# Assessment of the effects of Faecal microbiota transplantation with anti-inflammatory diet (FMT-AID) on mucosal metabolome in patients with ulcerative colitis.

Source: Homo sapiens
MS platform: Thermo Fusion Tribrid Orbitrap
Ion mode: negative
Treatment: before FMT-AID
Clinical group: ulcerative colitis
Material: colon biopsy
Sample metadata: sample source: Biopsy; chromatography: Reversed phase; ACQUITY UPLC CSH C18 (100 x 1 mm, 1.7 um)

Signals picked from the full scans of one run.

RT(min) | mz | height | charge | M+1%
12.31 | 228.9603 | 4.0e4 | - | -
12.31 | 297.0364 | 1.1e4 | - | -
12.31 | 259.0102 | 1.1e4 | - | -
12.31 | 296.8904 | 7.4e3 | - | -
12.34 | 119.9468 | 7.7e4 | - | -
12.34 | 91.0127 | 4.1e4 | - | -
12.34 | 306.9377 | 2.6e4 | - | -
12.34 | 136.8629 | 1.4e4 | - | -
12.34 | 339.8779 | 1.2e4 | - | -
12.34 | 299.9243 | 1.0e4 | - | -
12.34 | 323.0287 | 9.3e3 | - | -
12.37 | 238.9318 | 3.7e4 | - | -
12.37 | 306.9193 | 3.0e4 | - | -
12.37 | 115.9232 | 1.1e4 | - | -
12.37 | 195.9533 | 1.0e4 | - | -
12.37 | 141.9855 | 5.8e3 | - | -
12.40 | 150.9828 | 2.2e4 | - | -
12.40 | 136.9644 | 1.4e4 | - | -
12.40 | 233.8611 | 1.1e4 | - | -
12.40 | 243.8900 | 1.0e4 | - | -
12.40 | 442.8942 | 8.4e3 | - | -
12.40 | 227.1290 | 6.0e3 | - | -
12.43 | 91.0131 | 3.5e4 | - | -
12.43 | 279.8667 | 1.3e4 | - | -
12.43 | 329.8492 | 1.3e4 | - | -
12.43 | 349.9067 | 1.0e4 | - | -
12.43 | 498.8478 | 9.6e3 | - | -
12.43 | 222.8860 | 7.0e3 | - | -
12.46 | 166.9243 | 5.6e4 | - | -
12.46 | 121.9439 | 2.4e4 | - | -
12.46 | 289.9342 | 1.9e4 | - | -
12.46 | 281.8636 | 1.2e4 | - | -
12.46 | 331.8462 | 8.9e3 | - | -
12.46 | 321.9054 | 7.4e3 | - | -
12.49 | 112.9989 | 1.8e4 | - | -
12.49 | 226.9963 | 1.0e4 | - | -
12.49 | 257.0069 | 1.0e4 | - | -
12.49 | 261.9395 | 9.2e3 | - | -
12.49 | 228.9030 | 7.7e3 | - | -
12.49 | 194.0540 | 7.1e3 | - | -
12.49 | 216.8538 | 5.6e3 | - | -
12.52 | 177.9569 | 3.3e4 | - | -
12.52 | 91.0135 | 2.5e4 | - | -
12.52 | 322.1145 | 2.2e4 | - | -
12.52 | 136.8628 | 1.7e4 | - | -
12.52 | 127.8701 | 1.3e4 | - | -
12.52 | 438.5667 | 1.1e4 | - | -
12.55 | 134.8945 | 1.1e5 | - | -
12.55 | 136.8916 | 3.9e4 | - | -
12.55 | 92.9278 | 2.9e4 | - | -
12.55 | 165.8943 | 1.7e4 | - | -
12.55 | 351.9050 | 1.4e4 | - | -
12.55 | 269.8379 | 9.8e3 | - | -
12.58 | 211.9180 | 5.6e4 | - | -
12.58 | 180.8996 | 2.2e4 | - | -
12.58 | 271.9294 | 1.8e4 | - | -
12.58 | 203.8863 | 1.8e4 | - | -
12.58 | 116.9420 | 1.2e4 | - | -
12.58 | 121.9045 | 9.8e3 | - | -
12.58 | 131.9514 | 9.5e3 | - | -
12.58 | 143.9350 | 9.3e3 | - | -
12.58 | 271.8350 | 9.0e3 | - | -
12.61 | 104.9537 | 5.8e4 | - | -
12.61 | 163.8973 | 4.9e4 | - | -
12.61 | 193.9519 | 2.6e4 | - | -
12.61 | 235.8582 | 8.7e3 | - | -
12.61 | 290.8736 | 8.6e3 | - | -
12.61 | 94.9806 | 7.2e3 | - | -
12.64 | 221.8425 | 4.1e4 | - | -
12.64 | 315.8335 | 3.5e4 | - | -
12.64 | 119.9074 | 3.5e4 | - | -
12.64 | 136.8630 | 2.3e4 | - | -
12.64 | 182.8966 | 7.8e3 | - | -
12.64 | 236.8577 | 6.5e3 | - | -
12.64 | 168.9907 | 5.6e3 | - | -
12.67 | 255.8222 | 5.6e4 | - | -
12.67 | 219.9516 | 2.8e4 | - | -
12.67 | 174.8871 | 2.3e4 | - | -
12.67 | 170.8708 | 1.8e4 | - | -
12.67 | 324.5293 | 1.7e4 | - | -
12.67 | 547.9576 | 1.6e4 | - | -
12.67 | 154.8984 | 1.2e4 | - | -
12.67 | 100.9351 | 8.3e3 | - | -
12.67 | 213.8798 | 8.3e3 | - | -
12.67 | 109.0293 | 6.6e3 | - | -
12.70 | 219.8454 | 6.4e4 | - | -
12.70 | 257.8193 | 6.0e4 | - | -
12.70 | 160.8419 | 3.5e4 | - | -
12.70 | 201.8892 | 2.8e4 | - | -
12.70 | 222.9503 | 2.0e4 | - | -
12.70 | 125.8730 | 1.9e4 | - | -
12.70 | 94.9249 | 1.8e4 | - | -
12.70 | 112.9721 | 1.2e4 | - | -
12.70 | 171.8313 | 1.2e4 | - | -
12.70 | 172.8679 | 1.2e4 | - | -
12.70 | 221.0103 | 9.8e3 | - | -
12.70 | 137.0355 | 7.2e3 | - | -
12.70 | 132.9000 | 6.2e3 | - | -
12.73 | 267.8481 | 5.8e4 | - | -
12.73 | 134.8647 | 4.5e4 | - | -
12.73 | 146.9232 | 3.2e4 | - | -
12.73 | 138.9801 | 2.2e4 | - | -
12.73 | 185.8750 | 1.0e4 | - | -
12.75 | 265.8511 | 8.7e4 | - | -
12.75 | 217.8656 | 5.0e4 | - | -
12.75 | 169.8335 | 2.6e4 | - | -
12.75 | 135.9019 | 2.5e4 | - | -
12.75 | 259.8163 | 2.1e4 | - | -
12.75 | 112.9991 | 1.8e4 | - | -
12.75 | 458.0777 | 1.1e4 | - | -
12.75 | 126.8809 | 1.0e4 | - | -
12.75 | 155.8655 | 9.5e3 | - | -
12.75 | 137.8989 | 8.3e3 | - | -
12.78 | 132.8677 | 8.2e4 | - | -
12.78 | 215.8685 | 6.7e4 | - | -
12.78 | 205.8397 | 5.2e4 | - | -
12.78 | 207.8368 | 5.1e4 | - | -
12.78 | 134.8659 | 3.1e4 | - | -
12.78 | 213.9152 | 1.8e4 | - | -
12.78 | 197.8079 | 1.1e4 | - | -
12.78 | 189.8707 | 1.1e4 | - | -
12.78 | 146.9829 | 9.7e3 | - | -
12.78 | 267.0723 | 7.9e3 | - | -
12.81 | 167.8366 | 3.5e4 | - | -
12.81 | 187.8738 | 1.3e4 | - | -
12.81 | 164.8361 | 1.1e4 | - | -
12.81 | 281.8545 | 9.6e3 | - | -
12.81 | 231.8806 | 7.6e3 | - | -
12.81 | 283.9028 | 7.2e3 | - | -
12.81 | 221.8519 | 6.4e3 | - | -
12.84 | 135.8947 | 1.3e4 | - | -
12.84 | 269.8451 | 1.2e4 | - | -
12.84 | 223.8395 | 8.4e3 | - | -
12.84 | 223.8489 | 6.7e3 | - | -
12.87 | 171.8319 | 1.1e4 | - | -
12.87 | 305.0182 | 9.3e3 | - | -
12.87 | 219.8627 | 8.7e3 | - | -
12.87 | 582.8809 | 6.8e3 | - | -
12.87 | 167.0349 | 6.7e3 | - | -
12.87 | 365.8493 | 5.9e3 | - | -
12.90 | 90.9939 | 4.6e4 | - | -
12.90 | 91.0012 | 3.5e4 | - | -
12.90 | 91.0127 | 3.3e4 | - | -
12.90 | 209.8338 | 1.8e4 | - | -
12.90 | 195.8109 | 8.5e3 | - | -
12.90 | 174.9263 | 7.8e3 | - | -
12.90 | 229.0120 | 6.8e3 | - | -
12.93 | 162.8390 | 3.4e4 | - | -
12.93 | 146.9232 | 3.2e4 | - | -
12.93 | 317.8305 | 2.1e4 | - | -
12.93 | 143.9352 | 1.2e4 | - | -
12.93 | 174.9605 | 8.6e3 | - | -
12.93 | 297.8618 | 8.4e3 | - | -
12.93 | 155.0713 | 6.6e3 | - | -
12.93 | 127.0035 | 6.0e3 | - | -
12.93 | 232.9319 | 6.0e3 | - | -
12.96 | 173.1183 | 7.8e3 | - | -
12.96 | 280.1040 | 7.1e3 | - | -
12.99 | 112.9990 | 1.3e4 | - | -
12.99 | 170.9442 | 9.9e3 | - | -
12.99 | 154.9186 | 8.7e3 | - | -
12.99 | 187.9418 | 7.6e3 | - | -
12.99 | 182.8967 | 7.1e3 | - | -
13.02 | 628.0703 | 9.3e3 | - | -
13.02 | 361.8724 | 7.4e3 | - | -
13.02 | 338.8745 | 7.4e3 | - | -
13.08 | 627.1227 | 8.4e3 | - | -
13.11 | 153.8685 | 1.4e4 | - | -
13.11 | 84.9905 | 7.3e3 | - | -
13.17 | 91.0126 | 3.0e4 | - | -
13.17 | 574.7600 | 6.3e3 | - | -
13.20 | 91.2349 | 9.0e3 | - | -
13.23 | 393.8497 | 8.3e3 | - | -
13.23 | 225.0171 | 6.0e3 | - | -
13.26 | 137.8989 | 6.9e3 | - | -
13.26 | 176.0353 | 6.2e3 | - | -
13.29 | 173.5386 | 2.5e4 | - | -
13.29 | 100.0038 | 6.6e3 | - | -
13.35 | 112.9991 | 1.7e4 | - | -
13.38 | 89.0337 | 1.3e4 | - | -
13.38 | 136.9097 | 9.6e3 | - | -
13.38 | 375.8442 | 7.7e3 | - | -
13.38 | 587.0299 | 6.0e3 | - | -
13.41 | 91.0128 | 4.6e4 | - | -
13.41 | 123.0279 | 7.9e3 | - | -
13.41 | 588.0754 | 7.3e3 | - | -
13.47 | 105.0190 | 1.1e4 | - | -
13.47 | 172.0615 | 7.9e3 | - | -
13.50 | 146.9232 | 2.9e4 | - | -
13.50 | 336.8561 | 7.6e3 | - | -
13.53 | 154.9749 | 1.3e4 | - | -
13.53 | 305.9177 | 6.2e3 | - | -
13.59 | 221.0304 | 7.2e3 | - | -
13.59 | 184.8897 | 6.6e3 | - | -
13.62 | 91.0130 | 4.5e4 | - | -
13.62 | 396.8913 | 7.2e3 | - | -
13.65 | 90.9935 | 3.5e4 | - | -
13.65 | 154.9750 | 1.4e4 | - | -
13.68 | 286.9123 | 6.7e3 | - | -
13.68 | 158.9409 | 5.9e3 | - | -
13.68 | 79.9572 | 5.7e3 | - | -
13.71 | 112.9990 | 2.3e4 | - | -
13.71 | 89.0154 | 1.3e4 | - | -
13.74 | 105.0191 | 1.3e4 | - | -
13.77 | 143.9352 | 1.1e4 | - | -
13.82 | 166.9432 | 6.2e3 | - | -
13.88 | 105.0189 | 2.0e4 | - | -
